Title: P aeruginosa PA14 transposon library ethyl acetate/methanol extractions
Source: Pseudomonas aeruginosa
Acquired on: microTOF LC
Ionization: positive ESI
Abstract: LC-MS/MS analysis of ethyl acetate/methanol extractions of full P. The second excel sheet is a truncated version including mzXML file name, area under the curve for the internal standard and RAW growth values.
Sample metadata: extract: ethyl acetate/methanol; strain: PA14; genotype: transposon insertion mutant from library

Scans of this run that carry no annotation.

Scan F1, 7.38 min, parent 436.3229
436.320, 100 / 380.258, 14 / 381.262, 3 / 364.224, 2 / 420.288, 2 / 395.237, 1 / 81.068, 1 / 351.230, 1 / 433.959, 1 / 352.226, 1 / 247.117, 1 / 382.281, 1 / 379.258, 1 / 422.303, 1 / 340.812, 1 / 407.393, 1 / 421.304, 1 / 394.364, 1 / 219.206, 1 / 259.862, 1 / 406.269, 1 / 423.292, 1 / 430.364, 1

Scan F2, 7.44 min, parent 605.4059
605.402, 100 / 225.080, 41 / 545.375, 27 / 207.070, 24 / 603.432, 20 / 602.456, 19 / 493.282, 13 / 434.259, 12 / 490.315, 11 / 189.053, 11 / 433.249, 8 / 179.088, 8 / 321.140, 8 / 601.455, 7 / 243.085, 7 / 494.278, 6 / 392.264, 6 / 546.361, 6 / 226.078, 5 / 281.138, 5 / 491.320, 5 / 133.066, 5 / 161.057, 5 / 227.083, 5 / 183.065, 4 / 475.230, 4 / 209.178, 4 / 242.042, 4 / 197.070, 4 / 209.067, 4 / 379.245, 4 / 589.915, 4 / 462.094, 4 / 289.135, 4 / 422.177, 4 / 241.121, 4

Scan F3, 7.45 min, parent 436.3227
436.318, 100 / 116.060, 10 / 422.295, 10 / 421.078, 9 / 421.298, 9 / 351.221, 8 / 380.268, 8 / 433.366, 7 / 298.311, 6 / 135.115, 6 / 365.202, 6 / 433.263, 6 / 371.150, 6 / 100.076, 5

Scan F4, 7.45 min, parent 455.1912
455.188, 100 / 453.359, 19 / 242.161, 7 / 297.156, 6 / 240.251, 6 / 300.009, 6 / 435.402, 6 / 246.185, 4 / 414.291, 4

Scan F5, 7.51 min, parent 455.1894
455.188, 100 / 453.354, 11 / 407.392, 5 / 232.208, 5 / 446.053, 4 / 243.214, 4 / 290.274, 4 / 390.322, 4 / 384.164, 3 / 189.160, 3 / 219.214, 3

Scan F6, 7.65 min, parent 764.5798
102.127, 100 / 725.370, 14 / 727.378, 13 / 103.133, 10 / 100.107, 7 / 309.285, 7 / 482.242, 6 / 505.328, 6 / 311.295, 5 / 425.101, 5 / 607.384, 4 / 329.190, 4 / 101.117, 4 / 383.126, 4 / 665.460, 4 / 537.371, 3 / 726.388, 3

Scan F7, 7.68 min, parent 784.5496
122.097, 100 / 123.098, 18 / 124.090, 13 / 663.444, 6 / 495.266, 6 / 607.382, 6 / 263.097, 4 / 551.337, 4 / 173.155, 3 / 439.194, 3 / 685.505, 3 / 454.274, 2 / 569.351, 2 / 125.098, 2

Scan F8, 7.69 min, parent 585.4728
585.467, 100 / 582.392, 22 / 340.234, 10 / 490.537, 7 / 386.189, 7 / 581.675, 7 / 301.932, 7

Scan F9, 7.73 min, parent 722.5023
685.432, 100 / 495.259, 42 / 551.329, 34 / 439.200, 28 / 607.387, 23 / 496.273, 18 / 663.447, 18 / 608.393, 15 / 552.322, 13 / 686.450, 12 / 440.207, 10 / 664.463, 7 / 485.919, 6 / 383.140, 5 / 532.258, 4 / 610.375, 4 / 666.482, 4 / 553.335, 4 / 555.311, 4 / 497.295, 4 / 480.552, 4 / 665.453, 3 / 689.468, 3 / 719.546, 3 / 720.624, 3 / 609.378, 3 / 384.144, 2

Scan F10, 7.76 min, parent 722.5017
685.435, 100 / 551.328, 31 / 607.389, 30 / 496.272, 19 / 439.198, 16 / 495.263, 15 / 686.439, 14 / 608.391, 12 / 664.455, 8 / 383.141, 7 / 663.450, 6 / 596.855, 6 / 552.337, 5 / 719.508, 5 / 237.149, 4 / 676.442, 4 / 665.430, 4 / 500.784, 4 / 371.404, 3 / 440.203, 3 / 552.167, 3 / 548.363, 3 / 251.039, 3 / 325.133, 3 / 426.049, 3 / 497.291, 2 / 609.388, 2

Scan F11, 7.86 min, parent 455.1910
455.189, 100 / 453.390, 27 / 219.168, 7 / 443.313, 6 / 369.124, 6 / 371.172, 6 / 453.215, 5

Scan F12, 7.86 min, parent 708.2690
667.241, 100 / 669.231, 27 / 670.246, 23 / 668.241, 19 / 433.127, 15 / 333.064, 14 / 299.035, 12 / 317.028, 11 / 651.208, 11 / 417.119, 10 / 685.270, 9 / 653.215, 9 / 383.090, 8 / 573.362, 8 / 607.384, 8 / 435.122, 8 / 399.202, 7 / 443.756, 7 / 463.047, 7 / 549.516, 7 / 597.139, 7 / 652.201, 7 / 449.366, 7 / 405.004, 7 / 206.029, 6 / 281.129, 6 / 334.033, 6 / 418.090, 6 / 686.262, 6 / 223.054, 6 / 227.208, 6 / 403.108, 6 / 583.187, 6 / 415.128, 6 / 479.075, 6 / 628.760, 6
